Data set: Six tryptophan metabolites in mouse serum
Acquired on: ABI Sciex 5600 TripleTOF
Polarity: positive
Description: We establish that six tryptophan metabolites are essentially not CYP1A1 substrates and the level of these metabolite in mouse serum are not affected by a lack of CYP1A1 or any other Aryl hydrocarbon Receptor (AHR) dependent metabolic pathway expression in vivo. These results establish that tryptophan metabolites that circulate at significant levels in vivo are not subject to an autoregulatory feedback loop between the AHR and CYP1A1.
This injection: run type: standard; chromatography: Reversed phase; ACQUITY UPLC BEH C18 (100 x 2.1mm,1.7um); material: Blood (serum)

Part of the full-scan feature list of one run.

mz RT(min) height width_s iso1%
812.612 14.18 2.3e3 31 -
821.603 14.18 2.1e3 38 -
122.096 14.18 2.0e3 257 -
662.437 14.18 1.8e3 14 -
678.430 14.18 1.6e3 48 53
746.462 14.18 1.5e3 17 -
870.602 14.18 1.5e3 31 -
803.595 14.18 1.5e3 59 -
783.062 14.18 1.4e3 38 -
805.556 14.22 2.5e4 124 -
750.543 14.22 7.7e3 112 -
828.557 14.22 3.0e3 17 -
780.086 14.22 2.5e3 50 -
421.252 14.22 2.2e3 62 28
866.573 14.22 1.5e3 43 -
355.225 14.26 8.0e3 7 -
766.574 14.26 7.3e3 154 -
778.537 14.26 5.1e3 76 -
365.136 14.26 3.7e3 10 -
811.538 14.26 2.3e3 83 -
902.539 14.26 2.0e3 26 -
620.391 14.26 2.0e3 10 -
826.538 14.26 2.0e3 48 -
403.779 14.26 1.7e3 24 -
754.549 14.26 1.6e3 21 -
806.061 14.26 1.5e3 40 -
962.560 14.26 1.4e3 90 -
504.345 14.30 3.2e3 126 45
801.585 14.30 2.5e3 55 -
754.453 14.30 1.6e3 24 -
83.997 14.30 1.5e3 278 -
751.548 14.34 3.9e3 138 -
874.577 14.34 3.1e3 26 40
421.753 14.34 1.5e3 76 -
335.126 14.38 1.8e4 12 -
313.143 14.38 1.2e4 7 -
748.528 14.38 7.8e3 86 -
774.589 14.38 1.5e3 14 -
898.572 14.38 1.4e3 40 -
779.540 14.41 3.3e3 69 -
